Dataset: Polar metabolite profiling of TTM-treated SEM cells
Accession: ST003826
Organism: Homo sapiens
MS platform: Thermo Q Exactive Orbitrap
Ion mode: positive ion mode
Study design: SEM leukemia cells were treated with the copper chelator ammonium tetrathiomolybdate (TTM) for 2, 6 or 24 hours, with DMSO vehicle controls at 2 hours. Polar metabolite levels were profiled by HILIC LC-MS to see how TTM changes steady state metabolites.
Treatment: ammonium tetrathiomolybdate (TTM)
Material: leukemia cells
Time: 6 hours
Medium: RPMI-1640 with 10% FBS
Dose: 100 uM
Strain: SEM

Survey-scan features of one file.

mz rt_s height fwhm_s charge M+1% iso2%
345.081 460 2.4e5 24 - - -
264.072 460 2.4e5 24 - - -
147.029 460 1.9e5 16 - - -
332.110 460 1.8e5 12 - - -
172.025 460 1.8e5 13 - - -
277.112 460 1.4e5 21 - - -
285.109 461 9.5e5 18 - - -
245.114 461 9.1e5 24 - - -
241.119 461 2.9e5 23 - - -
144.139 461 2.4e5 95 - - -
342.083 461 1.5e5 5 - - -
209.056 461 1.4e5 23 - - -
89.035 462 4.2e5 12 - - -
403.086 462 2.7e5 24 - - -
389.120 462 2.2e5 18 - - -
398.130 462 2.1e5 23 - - -
277.090 462 2.1e5 5 - - -
287.077 463 4.4e5 20 - - -
276.119 463 2.2e5 25 - - -
335.146 463 1.6e5 12 - - -
122.060 463 1.6e5 8 - - -
338.087 463 1.6e5 15 - - -
420.115 463 1.6e5 12 - - -
396.151 464 2.1e5 17 - - -
317.135 464 1.8e5 41 - - -
143.046 464 1.6e5 14 - - -
119.049 464 1.4e5 5 - - -
156.102 465 1.7e5 12 - - -
426.989 467 5.7e5 14 - - -
218.114 467 3.9e5 16 - - -
301.151 467 2.9e5 10 - - -
345.093 467 2.4e5 15 - - -
412.146 467 2.0e5 7 - - -
75.100 467 1.9e5 21 - - -
414.103 467 1.8e5 18 - - -
357.130 467 1.8e5 28 - - -
195.077 467 1.4e5 6 - - -
230.187 468 7.2e5 28 - - -
246.060 468 5.0e5 15 - - -
302.099 468 4.0e5 18 - - -
306.075 468 3.8e5 20 - - -
314.135 468 3.5e5 21 - - -
386.996 468 3.0e5 17 - - -
441.272 468 2.9e5 103 - - -
346.125 468 2.3e5 52 - - -
406.136 468 2.1e5 30 - - -
161.056 468 2.0e5 6 - - -
382.136 468 2.0e5 6 - - -
448.971 468 1.9e5 7 - - -
223.072 468 1.8e5 25 - - -
166.098 468 1.8e5 26 - - -
198.124 468 1.4e5 5 - - -
521.114 469 3.6e5 12 - - -
266.066 469 2.4e5 15 - - -
372.093 469 1.9e5 35 - - -
193.134 469 1.9e5 73 - - -
244.094 469 1.5e5 16 - - -
123.041 470 2.6e5 26 - - -
300.120 470 2.3e5 17 - - -
168.139 470 2.2e5 52 - - -
195.038 470 1.9e5 15 - - -
129.103 470 1.5e5 10 - - -
408.115 470 1.5e5 15 - - -
188.036 472 2.1e5 6 - - -
317.079 473 4.4e5 9 - - -
413.111 475 3.8e5 9 - - -
297.109 475 3.5e5 58 - - -
354.084 475 2.8e5 8 - - -
167.052 475 2.6e5 15 - - -
397.067 475 2.6e5 5 - - -
423.037 475 2.2e5 12 - - -
224.107 475 2.2e5 6 - - -
354.140 475 2.0e5 8 - - -
810.135 476 6.4e5 15 1 29 -
375.084 476 6.1e5 9 - - -
200.104 476 5.6e5 33 - - -
74.024 476 2.9e5 13 - - -
171.064 476 2.7e5 9 - - -
174.063 476 2.6e5 10 - - -
112.095 476 2.4e5 110 - - -
116.144 476 1.7e5 10 - - -
313.144 476 1.7e5 9 - - -
154.044 477 7.0e5 14 - - -
377.100 477 4.8e5 11 - - -
260.125 477 2.6e5 48 - - -
320.135 477 2.5e5 44 - - -
88.076 478 9.4e5 77 - - -
167.053 478 4.7e5 15 - - -
203.048 478 2.7e5 6 - - -
116.107 478 2.5e5 48 - - -
170.093 479 9.2e5 108 - - -
306.130 479 8.7e5 16 - - -
188.104 479 8.7e5 29 - - -
203.080 479 8.6e5 14 - - -
127.051 479 6.6e5 17 - - -
185.067 479 2.7e5 7 - - -
148.097 479 2.6e5 38 - - -
363.141 479 1.9e5 15 - - -
100.112 480 5.9e5 189 - - -
253.112 480 4.8e5 21 - - -
269.077 480 4.7e5 72 - - -
138.032 480 2.9e5 10 - - -
347.005 480 2.5e5 11 - - -
290.135 480 2.5e5 38 - - -
263.124 480 2.4e5 6 - - -
346.094 482 4.8e5 20 - - -
366.141 482 4.4e5 36 - - -
180.087 483 5.6e5 21 - - -
359.109 483 5.3e5 29 - - -
239.103 483 5.2e5 47 - - -
279.119 483 4.2e5 21 - - -
208.046 483 3.9e5 15 - - -
194.066 483 3.2e5 33 - - -
269.040 484 9.1e5 15 - - -
186.054 484 7.9e5 17 - - -
175.072 484 7.1e5 17 - - -
305.112 484 5.5e5 9 - - -
344.065 484 4.7e5 10 - - -
233.086 484 4.3e5 31 - - -
363.050 484 4.2e5 11 - - -
168.043 484 4.0e5 15 - - -
140.054 484 3.8e5 20 - - -
258.061 484 3.6e5 29 - - -
372.093 484 3.6e5 34 - - -
158.045 484 3.5e5 20 - - -
184.065 484 2.0e5 7 - - -
301.104 485 8.7e5 32 - - -
348.130 485 5.5e5 28 - - -
221.066 485 5.3e5 21 - - -
330.082 485 5.2e5 28 - - -
203.083 485 4.9e5 15 - - -
403.136 485 4.8e5 29 - - -
394.136 485 4.8e5 56 - - -
206.067 485 4.7e5 22 - - -
146.082 485 4.7e5 74 - - -
185.045 485 4.6e5 24 - - -
127.039 485 4.1e5 13 - - -
188.056 485 4.0e5 22 - - -
406.135 485 3.3e5 30 - - -
119.034 485 3.0e5 7 - - -
300.995 485 2.9e5 8 - - -
332.110 485 2.9e5 26 - - -
342.083 485 2.8e5 59 - - -
325.104 485 2.7e5 40 - - -
186.197 485 2.7e5 55 - - -
277.112 485 2.6e5 31 - - -
420.115 485 2.6e5 14 - - -
288.108 486 9.9e5 56 - - -
287.088 486 9.6e5 14 - - -
326.089 486 9.4e5 30 - - -
332.098 486 9.1e5 34 - - -
275.088 486 9.1e5 21 - - -
297.028 486 8.6e5 9 - - -
166.072 486 8.4e5 28 - - -
324.093 486 8.3e5 33 - - -
344.099 486 7.2e5 25 - - -
216.051 486 7.1e5 28 - - -
300.072 486 7.0e5 23 - - -
148.061 486 6.8e5 17 - - -
218.066 486 6.6e5 23 - - -
173.022 486 6.4e5 10 - - -
319.114 486 6.4e5 28 - - -
305.099 486 6.1e5 11 - - -
335.109 486 5.9e5 16 - - -
251.124 486 5.6e5 32 - - -
128.035 486 5.5e5 44 - - -
300.108 486 5.2e5 14 - - -
233.066 486 5.1e5 11 - - -
181.061 486 5.1e5 16 - - -
254.066 486 5.0e5 29 - - -
124.040 486 4.6e5 25 - - -
98.984 486 4.6e5 9 - - -
315.071 486 4.6e5 20 - - -
126.055 486 4.4e5 34 - - -
410.043 486 4.3e5 11 - - -
164.056 486 4.1e5 13 - - -
190.035 486 4.1e5 18 - - -
333.130 486 3.8e5 55 - - -
295.052 486 3.8e5 11 - - -
227.067 486 3.7e5 24 - - -
360.093 486 3.7e5 38 - - -
290.270 486 3.5e5 159 - - -
330.119 486 3.4e5 41 - - -
166.061 486 3.4e5 23 - - -
345.130 486 3.3e5 45 - - -
270.062 486 3.3e5 26 - - -
168.077 486 3.3e5 11 - - -
284.088 486 3.2e5 7 - - -
282.061 486 3.2e5 11 - - -
349.021 486 2.9e5 11 - - -
157.050 486 2.9e5 18 - - -
224.056 486 2.9e5 7 - - -
176.056 486 2.9e5 14 - - -
151.080 486 2.8e5 17 - - -
470.132 486 2.8e5 11 - - -
285.072 486 2.7e5 15 - - -
327.119 486 2.6e5 56 - - -
72.045 486 2.5e5 11 - - -
296.077 486 2.4e5 44 - - -
402.104 486 2.4e5 67 - - -
96.045 486 2.4e5 11 - - -
314.088 487 8.0e5 31 - - -
284.077 487 7.1e5 28 - - -
179.082 487 6.1e5 59 - - -
380.120 487 6.1e5 34 - - -
281.068 487 6.0e5 16 - - -
348.093 487 5.8e5 28 - - -
125.035 487 5.6e5 11 - - -
313.104 487 5.5e5 26 - - -
318.119 487 5.4e5 83 - - -
205.091 487 5.4e5 22 - - -
193.083 487 5.2e5 11 - - -
307.114 487 5.2e5 29 - - -
398.073 487 5.0e5 11 - - -
188.092 487 4.8e5 34 - - -
265.112 487 4.5e5 31 - - -
400.126 487 4.5e5 21 - - -
333.082 487 4.4e5 21 - - -
329.099 487 4.2e5 28 - - -
306.083 487 4.2e5 34 - - -
326.109 487 4.0e5 25 - - -
299.124 487 3.7e5 25 - - -
311.088 487 3.6e5 32 - - -
207.098 487 3.4e5 32 - - -
183.085 487 2.9e5 10 - - -
361.125 487 2.8e5 51 - - -
360.130 487 2.8e5 25 - - -
227.056 487 2.5e5 8 - - -
231.062 487 2.3e5 8 - - -
256.046 488 7.3e5 45 - - -
183.041 488 6.5e5 13 - - -
268.046 488 5.7e5 9 - - -
374.109 488 5.4e5 33 - - -
343.114 488 4.9e5 55 - - -
296.098 488 4.5e5 28 - - -
147.077 488 3.9e5 17 - - -
388.125 488 2.9e5 34 - - -
487.088 488 2.9e5 7 - - -
378.141 488 2.8e5 16 - - -
390.104 488 2.7e5 58 - - -
316.114 488 2.4e5 18 - - -
110.024 490 8.0e5 20 - - -
337.021 490 7.5e5 16 - - -
338.109 490 6.4e5 28 - - -
268.082 490 6.4e5 26 - - -
90.055 490 5.6e5 16 - - -
422.131 490 4.9e5 29 - - -
283.093 490 4.9e5 37 - - -
299.098 490 4.4e5 21 - - -
226.093 490 3.7e5 14 - - -
140.127 490 3.6e5 85 - - -
356.099 490 3.5e5 61 - - -
356.119 490 3.1e5 17 - - -
239.067 490 3.1e5 32 - - -
213.051 490 2.9e5 13 - - -
268.094 490 2.8e5 16 - - -
430.136 490 2.8e5 18 - - -
115.123 491 9.8e5 176 - - -
471.128 491 9.2e5 16 - - -
315.081 491 5.5e5 22 - - -
336.130 491 5.1e5 43 - - -
319.024 491 5.1e5 23 - - -
302.054 491 4.7e5 25 - - -
319.103 491 2.7e5 17 - - -
194.118 492 9.1e5 199 - - -
184.181 492 8.4e5 204 - - -
287.077 492 5.1e5 32 - - -
404.120 492 4.3e5 41 - - -
386.109 492 4.0e5 28 - - -
434.131 492 3.1e5 37 - - -
414.103 492 2.9e5 33 - - -
378.152 492 2.6e5 9 - - -
464.141 492 1.8e5 10 - - -
235.101 493 8.4e5 36 - - -
196.074 493 7.8e5 23 - - -
308.014 493 7.0e5 24 - - -
236.113 493 2.3e5 34 - - -
144.175 493 2.3e5 73 - - -
381.151 493 2.1e5 18 - - -
299.088 494 6.0e5 26 - - -
231.048 494 2.5e5 8 - - -
304.067 494 2.4e5 13 - - -
147.040 495 5.4e5 13 - - -
138.055 495 4.6e5 72 - - -
333.061 495 3.6e5 30 - - -
305.088 495 3.3e5 23 - - -
346.125 495 2.3e5 18 - - -
352.125 496 8.8e5 56 - - -
345.081 496 6.2e5 25 - - -
325.032 496 3.1e5 20 - - -
247.141 496 3.1e5 10 - - -
368.156 496 2.1e5 17 - - -
717.063 498 1.0e6 7 - - -
141.139 498 5.5e5 204 - - -
448.052 498 5.0e5 7 - - -
275.124 498 4.6e5 23 - - -
253.082 498 3.0e5 83 - - -
415.010 498 2.4e5 60 - - -
240.098 498 2.0e5 15 - - -
357.130 498 1.7e5 13 - - -
297.028 499 1.0e6 5 - - -
709.075 499 9.6e5 7 - - -
340.048 499 8.2e5 8 - - -
446.055 499 8.1e5 7 - - -
342.049 499 7.1e5 6 - - -
444.058 499 6.8e5 7 - - -
336.054 499 5.8e5 7 - - -
499.058 499 5.7e5 6 - - -
354.084 499 5.0e5 14 - - -
501.056 499 5.0e5 5 - - -
331.114 499 4.8e5 56 - - -
177.044 499 4.4e5 6 - - -
376.125 499 4.3e5 39 - - -
391.054 499 4.1e5 5 - - -
326.126 499 3.9e5 23 - - -
719.060 499 3.8e5 7 - - -
497.062 499 3.8e5 6 - - -
179.041 499 3.6e5 7 - - -
219.107 499 3.6e5 16 - - -
269.066 499 3.4e5 20 - - -
266.124 499 2.8e5 13 - - -
285.061 499 2.5e5 31 - - -
331.045 499 2.4e5 10 - - -
297.109 499 2.1e5 38 - - -
281.077 499 2.1e5 16 - - -
321.130 500 5.7e5 41 - - -
220.095 500 4.7e5 13 - - -
285.048 500 3.6e5 6 - - -
393.052 500 3.6e5 5 - - -
137.071 500 3.0e5 25 - - -
265.104 501 8.4e5 20 - - -
113.071 501 4.7e5 20 - - -
124.064 501 2.3e5 10 - - -
354.140 501 2.2e5 20 - - -
136.061 502 3.3e5 29 - - -
433.097 502 2.4e5 13 - - -
116.107 502 2.3e5 53 - - -
95.061 502 2.2e5 8 - - -
157.134 502 2.0e5 21 - - -
324.129 503 8.0e5 44 - - -
117.114 503 7.0e5 22 - - -
219.087 503 5.3e5 15 - - -
153.091 503 4.4e5 22 - - -
363.122 503 2.9e5 12 - - -
446.130 503 2.9e5 36 - - -
513.127 503 2.7e5 13 - - -
118.123 503 2.6e5 101 - - -
219.112 503 2.0e5 5 - - -
165.066 503 1.8e5 17 - - -
263.124 504 4.9e5 21 - - -
420.115 504 2.2e5 36 - - -
193.134 504 1.6e5 9 - - -
340.125 506 6.7e5 53 - - -
228.051 506 5.4e5 29 - - -
193.090 506 2.4e5 31 - - -
421.337 506 2.1e5 85 - - -
328.115 506 2.0e5 17 - - -
189.051 506 1.9e5 7 - - -
347.109 506 1.8e5 12 - - -
254.087 506 1.6e5 8 - - -
285.072 506 1.6e5 8 - - -
288.071 507 5.0e5 33 - - -
371.109 507 3.6e5 39 - - -
216.098 507 2.4e5 18 - - -
231.048 507 2.1e5 13 - - -
722.512 507 1.8e5 12 - - -
142.134 507 1.6e5 8 - - -
155.088 507 1.6e5 8 - - -
295.212 507 1.6e5 12 - - -
357.082 507 1.5e5 13 - - -
305.107 508 2.6e5 33 - - -
396.151 508 1.5e5 14 - - -
310.114 509 8.4e5 56 - - -
403.086 509 4.2e5 28 - - -
292.115 509 2.7e5 30 - - -
566.001 509 2.0e5 13 - - -
330.130 509 1.9e5 12 - - -
284.197 509 1.6e5 12 - - -
142.000 510 3.4e5 18 - - -
332.147 510 2.2e5 13 - - -
103.059 510 1.7e5 18 - - -
106.087 511 4.3e5 24 - - -
308.135 513 1.7e5 5 - - -
349.125 513 1.6e5 8 - - -
379.136 513 1.4e5 10 - - -
121.069 514 5.2e5 18 - - -
416.998 514 3.3e5 23 - - -
132.060 514 3.0e5 15 - - -
274.112 515 2.6e5 18 - - -
395.017 516 9.6e5 24 - - -
280.093 516 9.0e5 18 - - -
499.218 516 5.2e5 13 - - -
544.176 516 3.4e5 30 - - -
414.125 516 2.2e5 39 - - -
294.110 516 1.8e5 14 - - -
120.045 516 1.7e5 10 - - -
109.102 516 1.6e5 8 - - -
355.024 517 8.0e5 23 - - -
107.066 517 5.6e5 16 - - -
78.067 517 3.6e5 15 - - -
